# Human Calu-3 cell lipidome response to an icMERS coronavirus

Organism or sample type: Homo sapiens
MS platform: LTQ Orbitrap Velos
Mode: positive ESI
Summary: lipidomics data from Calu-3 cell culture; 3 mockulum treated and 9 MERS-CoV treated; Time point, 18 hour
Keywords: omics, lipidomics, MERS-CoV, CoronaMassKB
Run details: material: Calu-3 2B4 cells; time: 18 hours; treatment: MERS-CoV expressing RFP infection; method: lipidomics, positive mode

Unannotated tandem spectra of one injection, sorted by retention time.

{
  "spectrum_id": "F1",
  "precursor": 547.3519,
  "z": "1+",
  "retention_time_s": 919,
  "msms": [[100.111, 999], [121.064, 986], [133.086, 910], [247.205, 888], [291.232, 707], [248.208, 682], [165.090, 492], [447.181, 489], [190.830, 435], [507.947, 398], [143.854, 372]]
}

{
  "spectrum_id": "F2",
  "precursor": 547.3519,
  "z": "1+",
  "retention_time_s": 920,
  "msms": [[530.360, 999], [487.420, 127], [322.097, 117], [529.415, 104], [505.341, 81], [489.435, 45], [538.854, 39], [488.294, 36], [321.306, 35], [486.663, 35], [504.660, 24], [471.277, 23], [531.281, 22], [404.328, 21], [284.141, 20], [511.378, 20]]
}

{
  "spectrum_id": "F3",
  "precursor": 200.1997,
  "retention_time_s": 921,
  "msms": [[200.200, 999], [102.091, 10]]
}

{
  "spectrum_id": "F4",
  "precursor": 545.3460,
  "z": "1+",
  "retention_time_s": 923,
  "msms": [[184.021, 999], [527.399, 826], [526.360, 195], [485.274, 154], [486.296, 153], [184.980, 121], [437.362, 71], [369.403, 57], [266.181, 55], [487.409, 53], [309.314, 52], [469.510, 48], [195.065, 40], [489.430, 40], [443.292, 39], [463.281, 39], [516.423, 36], [213.172, 35], [484.583, 32], [528.512, 31], [349.184, 30], [460.236, 27]]
}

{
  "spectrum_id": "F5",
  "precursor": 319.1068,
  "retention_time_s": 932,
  "msms": [[263.046, 999], [319.108, 512]]
}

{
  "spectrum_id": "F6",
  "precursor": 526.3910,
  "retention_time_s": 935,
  "msms": [[509.424, 999], [385.324, 466], [227.174, 210], [508.504, 95]]
}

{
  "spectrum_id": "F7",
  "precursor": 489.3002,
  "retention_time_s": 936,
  "msms": [[377.176, 999], [376.174, 607], [433.239, 411], [432.236, 123], [375.171, 109], [321.114, 68], [320.112, 50]]
}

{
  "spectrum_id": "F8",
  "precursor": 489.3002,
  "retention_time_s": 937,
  "msms": [[433.262, 999], [432.296, 336], [377.172, 131], [376.206, 86], [471.451, 34], [431.253, 28], [375.270, 20]]
}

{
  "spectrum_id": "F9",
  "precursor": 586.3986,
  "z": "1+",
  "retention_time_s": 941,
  "msms": [[569.492, 999], [487.244, 850], [568.440, 461], [526.365, 296], [431.312, 223], [531.191, 182], [545.304, 150], [528.452, 132], [512.315, 118], [530.243, 107], [551.522, 95], [472.222, 85], [527.302, 80], [387.316, 79], [547.368, 76], [564.526, 75], [293.290, 72], [502.310, 65], [529.497, 64], [571.660, 63], [510.594, 59], [576.918, 55]]
}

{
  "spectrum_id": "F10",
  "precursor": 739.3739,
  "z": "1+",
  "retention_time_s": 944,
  "msms": [[545.405, 999], [641.606, 674], [679.503, 615], [681.500, 604], [253.131, 533], [695.354, 462], [531.357, 416], [721.607, 333], [487.321, 294], [510.264, 288], [495.257, 260], [713.290, 258], [703.489, 256], [526.142, 227], [626.609, 209], [637.373, 202], [343.253, 191], [723.099, 175], [654.424, 175], [693.544, 171], [611.257, 163], [692.104, 162]]
}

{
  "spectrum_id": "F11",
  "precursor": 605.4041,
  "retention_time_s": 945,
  "msms": [[547.410, 999], [546.398, 167], [265.225, 66], [509.323, 66], [587.575, 35], [545.211, 29]]
}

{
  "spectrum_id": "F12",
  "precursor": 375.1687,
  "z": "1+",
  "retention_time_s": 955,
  "msms": [[319.108, 999], [375.171, 597], [263.046, 449]]
}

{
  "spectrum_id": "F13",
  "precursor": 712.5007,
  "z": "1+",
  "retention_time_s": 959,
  "msms": [[375.170, 999], [431.232, 311], [319.108, 115], [487.295, 33]]
}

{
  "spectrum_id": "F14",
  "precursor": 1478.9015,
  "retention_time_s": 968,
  "msms": [[969.628, 999], [1406.816, 735], [875.391, 583], [874.552, 385]]
}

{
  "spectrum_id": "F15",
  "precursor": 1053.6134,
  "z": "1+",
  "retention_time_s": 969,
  "msms": [[509.423, 999], [567.422, 711], [995.744, 684], [995.069, 321], [997.613, 304], [1036.671, 249], [993.777, 225], [585.341, 159], [998.645, 115], [546.375, 101], [531.432, 85], [878.058, 57], [927.558, 56], [551.393, 39], [420.380, 38], [566.003, 38], [1015.125, 36], [881.622, 32], [545.738, 31], [492.442, 31], [586.380, 30], [785.309, 29]]
}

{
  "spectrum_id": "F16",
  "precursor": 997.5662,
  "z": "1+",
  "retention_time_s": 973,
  "msms": [[510.332, 999], [509.360, 556], [511.356, 507]]
}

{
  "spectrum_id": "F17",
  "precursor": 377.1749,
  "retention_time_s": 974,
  "msms": [[377.176, 999], [321.114, 734], [320.111, 239], [265.051, 116], [264.048, 94], [263.046, 32], [293.184, 31], [319.111, 26], [165.183, 19]]
}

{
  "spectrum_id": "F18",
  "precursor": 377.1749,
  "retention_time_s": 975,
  "msms": [[321.134, 999], [320.159, 807], [319.150, 140], [227.183, 71], [264.054, 39], [359.315, 31], [265.046, 27]]
}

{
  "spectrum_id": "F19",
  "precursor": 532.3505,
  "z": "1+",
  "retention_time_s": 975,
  "msms": [[376.174, 999], [375.170, 461], [432.236, 313], [320.111, 116], [319.107, 83], [431.234, 60], [488.299, 48], [195.002, 41]]
}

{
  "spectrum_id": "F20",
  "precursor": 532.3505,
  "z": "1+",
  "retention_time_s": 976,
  "msms": [[488.328, 999], [432.280, 211], [487.339, 124], [431.269, 66]]
}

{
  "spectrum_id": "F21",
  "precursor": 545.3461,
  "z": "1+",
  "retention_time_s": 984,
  "msms": [[184.073, 999], [104.106, 438], [185.076, 165], [527.328, 62], [326.883, 53], [416.271, 50], [434.694, 47], [269.770, 44], [121.152, 44], [322.680, 42]]
}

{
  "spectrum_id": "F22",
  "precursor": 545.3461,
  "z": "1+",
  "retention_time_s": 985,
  "msms": [[527.433, 999], [485.290, 883], [526.458, 401], [184.063, 374], [489.334, 103], [513.507, 100], [487.377, 93], [528.455, 82], [318.358, 55], [460.211, 53], [167.976, 46], [486.402, 41], [297.288, 38], [320.318, 36], [470.410, 36], [185.084, 35], [488.242, 32], [508.502, 31], [377.332, 30], [344.749, 30], [474.352, 29], [429.417, 28]]
}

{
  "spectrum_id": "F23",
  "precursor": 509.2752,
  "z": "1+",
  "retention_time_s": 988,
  "msms": [[509.272, 999], [453.201, 172], [491.363, 41], [454.285, 29], [183.950, 14], [451.320, 12], [473.449, 11], [449.069, 10], [492.423, 10], [435.384, 10], [490.328, 6], [396.363, 6]]
}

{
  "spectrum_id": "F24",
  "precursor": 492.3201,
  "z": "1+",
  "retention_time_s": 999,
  "msms": [[475.327, 999], [474.368, 129], [380.199, 74], [194.958, 45], [483.677, 38], [436.332, 30]]
}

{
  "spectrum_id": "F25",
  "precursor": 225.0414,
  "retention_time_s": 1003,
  "msms": [[209.028, 999], [207.080, 197], [105.033, 118], [211.007, 104], [184.888, 95], [197.059, 50], [208.031, 44], [182.153, 42], [109.101, 42], [151.123, 39], [165.054, 39], [207.033, 39], [197.094, 38], [207.172, 33], [166.958, 31], [207.136, 25], [95.084, 24], [207.148, 22], [120.922, 20]]
}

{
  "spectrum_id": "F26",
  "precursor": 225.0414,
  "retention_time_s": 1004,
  "msms": [[209.019, 999], [207.090, 624], [211.045, 146], [208.101, 132], [189.129, 85], [183.043, 72], [151.158, 68], [179.163, 66], [209.948, 57], [184.038, 52], [149.172, 49], [137.164, 46], [123.045, 40], [105.053, 35], [197.208, 32], [147.137, 31], [155.150, 27], [167.181, 25], [181.966, 25], [133.142, 23], [81.103, 22]]
}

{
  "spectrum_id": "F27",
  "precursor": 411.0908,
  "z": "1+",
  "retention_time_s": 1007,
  "msms": [[354.280, 999], [393.345, 659], [355.251, 474], [395.289, 413], [392.442, 266], [217.062, 233], [351.299, 209], [394.403, 160], [375.308, 140], [396.394, 124], [369.123, 104], [365.383, 103], [314.367, 73], [289.190, 68], [149.032, 64], [366.334, 63], [323.252, 63], [337.362, 61], [339.383, 59], [402.713, 52], [327.128, 49], [312.294, 49]]
}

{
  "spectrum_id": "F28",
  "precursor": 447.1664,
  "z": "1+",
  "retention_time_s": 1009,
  "msms": [[335.167, 999], [391.146, 979], [279.118, 228], [271.234, 186], [259.098, 164], [223.038, 126], [215.123, 116], [241.170, 78], [289.245, 60], [429.353, 60], [159.036, 54], [176.972, 49], [431.127, 49], [389.309, 33], [243.244, 33], [141.080, 27]]
}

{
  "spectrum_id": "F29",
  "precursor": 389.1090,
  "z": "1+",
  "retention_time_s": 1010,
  "msms": [[269.246, 999], [123.080, 871], [123.041, 832], [371.290, 754], [128.953, 616], [331.257, 550], [109.101, 535], [164.920, 441], [255.228, 402], [339.368, 357], [373.787, 336], [181.828, 336], [179.149, 316]]
}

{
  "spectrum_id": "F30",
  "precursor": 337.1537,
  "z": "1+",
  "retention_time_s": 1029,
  "msms": [[319.237, 999], [279.160, 174], [301.291, 138], [277.259, 137], [263.088, 112], [291.234, 96], [281.292, 82], [320.201, 79], [109.124, 71], [295.246, 60], [293.145, 51], [125.009, 49], [249.259, 48], [305.294, 45], [235.209, 43], [197.080, 41], [179.075, 39], [167.130, 39], [253.129, 37], [150.975, 37], [309.270, 36], [199.204, 34]]
}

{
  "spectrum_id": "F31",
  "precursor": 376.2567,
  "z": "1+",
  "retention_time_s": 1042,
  "msms": [[320.168, 999], [358.305, 379], [319.148, 230], [293.259, 196], [359.288, 182], [302.287, 124], [292.204, 49], [318.333, 49], [316.273, 42], [321.235, 37], [264.154, 32], [294.223, 29], [209.203, 26], [288.234, 24], [341.245, 24], [348.411, 23], [332.351, 23], [340.386, 23], [244.207, 22], [303.292, 22], [334.317, 21]]
}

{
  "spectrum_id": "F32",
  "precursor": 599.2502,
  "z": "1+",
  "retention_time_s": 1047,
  "msms": [[543.189, 999], [313.119, 516], [599.251, 348], [184.073, 264], [487.126, 182], [369.181, 172], [283.108, 102], [181.025, 50], [227.046, 42], [185.076, 32], [175.015, 27], [257.056, 23], [231.077, 22]]
}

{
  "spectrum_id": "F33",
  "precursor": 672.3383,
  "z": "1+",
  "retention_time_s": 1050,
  "msms": [[617.279, 999], [655.544, 577], [654.361, 202], [612.652, 121], [574.296, 116], [561.278, 100], [614.481, 87], [552.233, 85], [560.600, 71], [636.424, 70], [645.553, 63], [587.045, 56], [557.270, 53], [637.442, 52], [657.615, 44], [611.738, 42], [628.261, 39], [385.181, 38], [575.098, 37], [546.367, 37], [329.288, 37], [460.554, 34]]
}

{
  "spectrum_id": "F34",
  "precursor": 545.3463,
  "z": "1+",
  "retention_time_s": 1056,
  "msms": [[527.399, 999], [528.504, 315], [485.212, 243], [433.482, 200], [460.825, 186], [486.376, 144], [537.169, 116], [469.492, 115], [459.824, 113], [513.436, 110], [509.804, 109], [267.084, 100], [501.259, 86], [489.332, 84], [483.277, 75], [494.434, 72], [500.472, 72], [517.524, 64], [318.153, 62], [311.369, 55], [487.349, 54], [498.486, 54]]
}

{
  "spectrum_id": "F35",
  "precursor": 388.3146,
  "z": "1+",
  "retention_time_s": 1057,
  "msms": [[269.246, 999], [128.953, 380], [388.319, 326], [219.138, 137], [243.066, 128], [337.925, 115], [361.438, 114], [106.878, 107], [370.275, 103], [251.043, 101], [259.047, 101], [374.866, 100], [105.955, 99], [282.813, 98], [370.308, 96], [92.896, 95]]
}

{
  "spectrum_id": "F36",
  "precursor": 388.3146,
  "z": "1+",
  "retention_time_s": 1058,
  "msms": [[371.237, 999], [370.303, 467], [269.252, 369], [328.250, 154], [332.282, 147], [331.309, 106], [315.241, 105], [219.210, 87], [304.152, 85], [330.053, 82], [303.075, 77], [333.382, 74], [343.385, 74], [345.166, 63], [325.382, 58], [221.187, 58], [192.175, 58], [281.234, 56], [348.282, 52], [311.286, 48], [298.247, 46], [251.152, 46]]
}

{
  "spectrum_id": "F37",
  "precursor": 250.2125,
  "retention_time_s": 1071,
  "msms": [[250.213, 999], [241.987, 34], [165.090, 20], [223.977, 19], [233.190, 17], [164.920, 17], [176.115, 16], [204.137, 16], [151.075, 15], [175.112, 14], [162.099, 10], [149.095, 9], [241.814, 8], [144.891, 8]]
}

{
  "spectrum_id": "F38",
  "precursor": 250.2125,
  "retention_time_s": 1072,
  "msms": [[232.159, 999], [233.260, 904], [180.131, 302], [190.196, 289], [204.188, 219], [208.198, 200], [162.201, 193], [194.221, 151], [191.136, 140], [193.136, 130], [149.091, 101], [138.103, 96], [109.060, 91], [126.992, 88], [165.122, 88], [164.086, 85], [139.167, 80], [215.238, 74], [150.116, 72], [152.177, 67], [134.104, 67], [147.114, 61]]
}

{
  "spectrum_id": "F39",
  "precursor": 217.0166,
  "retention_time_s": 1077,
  "msms": [[161.085, 999], [157.070, 888], [147.065, 846], [175.133, 714], [133.032, 645], [199.152, 616], [135.119, 401], [173.062, 378], [121.088, 321], [155.079, 281], [189.218, 281], [119.003, 276], [176.073, 234], [149.136, 187], [107.090, 108], [200.163, 105], [123.103, 101], [137.164, 92], [105.012, 82], [115.102, 76], [158.098, 60], [198.147, 45]]
}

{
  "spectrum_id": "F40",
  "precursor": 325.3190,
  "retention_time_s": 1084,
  "msms": [[307.271, 999], [308.284, 239], [253.230, 212], [284.317, 180], [265.214, 131], [235.182, 114], [289.342, 113], [283.290, 74], [309.310, 71], [205.162, 63], [217.210, 62], [266.142, 60], [279.297, 60], [207.237, 52], [267.180, 49], [193.149, 45], [211.191, 40], [123.028, 35], [269.244, 31], [165.083, 30], [181.123, 30], [237.287, 29]]
}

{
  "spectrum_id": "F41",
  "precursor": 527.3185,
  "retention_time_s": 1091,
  "msms": [[510.313, 999], [191.045, 655], [398.215, 614], [454.260, 430], [509.404, 220], [453.413, 87], [484.318, 70], [134.981, 57], [148.992, 46], [452.324, 38], [397.205, 36], [469.461, 29], [464.298, 25], [483.329, 24], [451.070, 23], [518.657, 20]]
}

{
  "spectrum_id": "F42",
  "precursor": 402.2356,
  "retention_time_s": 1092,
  "msms": [[402.230, 999], [384.282, 125], [385.225, 104], [342.250, 92], [318.203, 88], [283.339, 81], [383.233, 38], [357.251, 33], [366.330, 19], [365.315, 16], [285.240, 15], [356.208, 15], [184.112, 15], [256.224, 12], [373.116, 11], [339.756, 11], [393.859, 11], [358.168, 11], [359.085, 10], [299.257, 10], [263.092, 10], [360.266, 10]]
}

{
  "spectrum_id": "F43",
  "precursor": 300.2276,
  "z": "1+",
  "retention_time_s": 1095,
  "msms": [[282.341, 999], [228.231, 364], [283.190, 234], [227.123, 84], [264.195, 75], [239.252, 64], [246.277, 59], [244.267, 35], [271.737, 33], [245.238, 30], [258.265, 29], [225.967, 26], [218.148, 24], [224.171, 23], [140.113, 23], [281.292, 20]]
}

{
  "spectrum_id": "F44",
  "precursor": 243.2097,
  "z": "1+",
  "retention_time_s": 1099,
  "msms": [[173.088, 999], [187.093, 915], [161.068, 528], [159.090, 459], [201.128, 441], [215.167, 411], [147.044, 392], [145.038, 357], [175.079, 255], [131.006, 240], [121.092, 193], [133.038, 188], [135.046, 169], [149.074, 123], [109.044, 100], [119.022, 83], [225.192, 77], [95.097, 66], [163.134, 64], [123.046, 61], [107.102, 38], [105.003, 35]]
}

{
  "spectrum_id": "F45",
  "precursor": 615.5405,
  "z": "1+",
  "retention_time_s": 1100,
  "msms": [[503.446, 999], [476.439, 341], [502.444, 185], [504.423, 100], [460.430, 72], [364.279, 40], [139.986, 39], [477.389, 33], [475.450, 30], [598.445, 21]]
}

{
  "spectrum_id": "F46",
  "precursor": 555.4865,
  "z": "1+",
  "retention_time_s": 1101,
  "msms": [[415.294, 999], [278.199, 945], [538.553, 251], [537.494, 211], [261.210, 209], [539.470, 197], [243.148, 185], [497.405, 179], [328.132, 175], [495.364, 149], [546.615, 55], [471.210, 54], [329.289, 46], [361.398, 45], [465.984, 43], [481.390, 42], [511.258, 42], [416.192, 42], [187.152, 36], [468.826, 35], [547.416, 34], [279.105, 33]]
}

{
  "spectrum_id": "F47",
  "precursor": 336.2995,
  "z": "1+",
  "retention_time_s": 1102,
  "msms": [[318.261, 999], [319.317, 606], [276.248, 391], [280.219, 203], [278.313, 111], [300.316, 102], [281.304, 87], [179.215, 87], [228.159, 86], [238.114, 86], [250.968, 86], [279.344, 79], [293.264, 79], [208.144, 76], [309.226, 73], [305.310, 70], [232.228, 67], [292.155, 62], [111.133, 61], [250.169, 60], [197.234, 54], [234.282, 54]]
}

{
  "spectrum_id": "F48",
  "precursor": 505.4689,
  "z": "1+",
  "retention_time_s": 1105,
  "msms": [[488.324, 999], [364.308, 519], [278.187, 397], [487.320, 352], [449.175, 196], [363.279, 105], [261.200, 89], [447.403, 62], [445.350, 59], [243.159, 54], [228.238, 45], [424.271, 38], [469.471, 26], [473.300, 20]]
}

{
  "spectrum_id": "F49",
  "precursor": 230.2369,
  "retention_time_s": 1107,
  "msms": [[88.015, 999], [102.049, 668], [103.030, 481], [89.002, 388], [116.050, 298], [117.067, 240], [159.166, 112], [144.071, 107], [130.169, 105], [131.077, 98], [100.052, 85], [145.077, 81], [187.133, 74], [173.166, 70], [73.982, 69], [57.078, 59], [101.128, 58], [86.117, 52], [97.088, 48], [96.125, 45], [158.176, 44], [136.170, 29]]
}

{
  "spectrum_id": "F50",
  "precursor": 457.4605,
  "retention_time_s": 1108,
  "msms": [[229.213, 999], [230.216, 567], [228.210, 524], [439.295, 25]]
}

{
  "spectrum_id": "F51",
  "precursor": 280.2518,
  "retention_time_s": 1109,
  "msms": [[263.184, 999], [245.163, 410], [262.191, 176], [244.162, 46], [179.084, 35], [224.207, 31], [178.085, 31], [165.157, 30], [184.116, 28], [163.065, 27], [151.038, 27], [164.125, 27], [123.030, 26], [170.165, 24], [243.187, 24], [198.178, 23], [206.054, 21]]
}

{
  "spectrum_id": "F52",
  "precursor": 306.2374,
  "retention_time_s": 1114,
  "msms": [[288.322, 999], [289.301, 437], [194.232, 138], [251.097, 134], [123.064, 122], [271.259, 120], [222.242, 109], [152.123, 91], [180.105, 82], [232.254, 81], [260.272, 77], [250.223, 77], [264.194, 75], [217.218, 67], [265.110, 67], [166.067, 67], [270.332, 58], [205.192, 56], [140.178, 55], [123.903, 55], [179.086, 55], [279.124, 51]]
}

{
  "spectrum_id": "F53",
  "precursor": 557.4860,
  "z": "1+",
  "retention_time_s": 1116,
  "msms": [[540.402, 999], [330.195, 897], [539.460, 591], [416.388, 586], [363.417, 421], [329.232, 298], [418.392, 261], [497.403, 253], [498.691, 183], [511.520, 170], [465.426, 150], [483.541, 145], [330.956, 135], [525.247, 131], [513.252, 119], [439.361, 109], [473.304, 108], [443.996, 105], [283.330, 103], [541.257, 101], [201.182, 99], [419.326, 97]]
}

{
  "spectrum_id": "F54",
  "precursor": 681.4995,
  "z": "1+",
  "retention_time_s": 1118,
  "msms": [[664.451, 999], [663.518, 972], [623.593, 622], [646.432, 440], [621.601, 403], [596.086, 374], [605.268, 355], [624.821, 344], [475.909, 315], [368.268, 302], [352.224, 291], [671.264, 288], [454.138, 236], [567.840, 230], [453.381, 227], [195.018, 216], [579.390, 211], [666.493, 210], [267.248, 205], [638.373, 188], [294.254, 177], [607.525, 176]]
}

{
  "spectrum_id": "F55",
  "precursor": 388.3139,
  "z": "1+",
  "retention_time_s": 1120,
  "msms": [[371.211, 999], [370.339, 461], [332.256, 184], [347.218, 165], [328.253, 124], [298.234, 111], [269.313, 97], [255.260, 95], [352.419, 89], [346.213, 82], [360.410, 76], [256.173, 68], [331.264, 66], [300.284, 59], [343.317, 57], [356.242, 56], [276.103, 50], [245.192, 50], [278.218, 45], [344.779, 45], [262.197, 44], [205.065, 43]]
}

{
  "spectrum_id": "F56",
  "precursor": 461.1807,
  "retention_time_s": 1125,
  "msms": [[433.152, 999], [234.239, 295], [461.181, 114], [377.090, 93], [244.997, 51], [271.204, 51], [321.027, 48], [279.113, 46], [215.142, 37], [348.287, 35], [223.051, 32], [277.214, 26], [405.118, 26], [335.173, 23]]
}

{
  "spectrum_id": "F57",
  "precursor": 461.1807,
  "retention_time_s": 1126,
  "msms": [[433.142, 999], [234.148, 639], [405.085, 201], [348.313, 188], [335.081, 180], [443.383, 149], [349.304, 100], [321.254, 64], [401.252, 46], [294.298, 42], [271.261, 41], [279.140, 32], [241.245, 31], [403.416, 28], [442.483, 26], [233.236, 24], [444.334, 24], [341.289, 23], [277.247, 22], [307.163, 21], [434.160, 20]]
}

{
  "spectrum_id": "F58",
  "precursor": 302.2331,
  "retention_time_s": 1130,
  "msms": [[302.235, 999], [261.985, 8], [192.941, 7]]
}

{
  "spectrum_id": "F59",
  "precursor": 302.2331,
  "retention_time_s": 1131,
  "msms": [[285.243, 999], [267.244, 322], [218.141, 263], [284.185, 187], [217.118, 115], [187.206, 66], [201.150, 57], [189.134, 50], [275.103, 40], [175.146, 35], [163.140, 33], [185.108, 32], [203.143, 32], [274.297, 30], [159.127, 28], [190.191, 27], [266.148, 25], [199.146, 24], [259.997, 24], [241.174, 23], [232.173, 22], [142.044, 20]]
}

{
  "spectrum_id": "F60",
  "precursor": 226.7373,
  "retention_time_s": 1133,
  "msms": [[209.179, 999], [191.151, 501], [210.179, 108], [192.195, 54], [135.008, 42], [208.227, 39], [142.085, 36], [156.107, 33], [128.092, 32], [170.116, 32], [114.047, 30], [110.891, 28], [125.117, 28], [167.133, 25], [95.058, 23]]
}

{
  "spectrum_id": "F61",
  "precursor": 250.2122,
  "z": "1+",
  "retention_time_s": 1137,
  "msms": [[232.187, 999], [231.269, 674], [175.042, 305], [110.135, 277], [137.992, 227], [233.247, 219], [149.086, 197], [133.066, 155], [163.109, 133], [191.139, 126], [99.038, 95], [162.012, 90], [136.011, 84], [190.075, 82], [189.229, 81], [177.082, 78], [137.065, 57], [121.026, 50], [195.193, 44], [215.268, 31]]
}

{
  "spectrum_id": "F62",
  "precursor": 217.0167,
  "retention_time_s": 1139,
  "msms": [[199.022, 999], [173.044, 564], [157.038, 435], [200.071, 408], [161.109, 355], [155.081, 353], [147.049, 321], [175.051, 268], [133.046, 175], [121.004, 162], [119.079, 147], [189.218, 144], [135.054, 129], [170.201, 121], [171.141, 106], [188.169, 94], [95.123, 89], [160.087, 73], [157.839, 70], [176.055, 68], [111.022, 67], [159.140, 56]]
}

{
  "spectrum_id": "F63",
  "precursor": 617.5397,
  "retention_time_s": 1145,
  "msms": [[504.415, 999], [503.441, 499], [505.419, 379], [477.421, 259], [617.534, 232], [476.389, 135], [478.427, 98], [462.427, 86], [502.460, 85], [461.440, 46], [140.000, 39], [140.974, 30], [463.417, 30], [601.506, 25], [544.590, 23]]
}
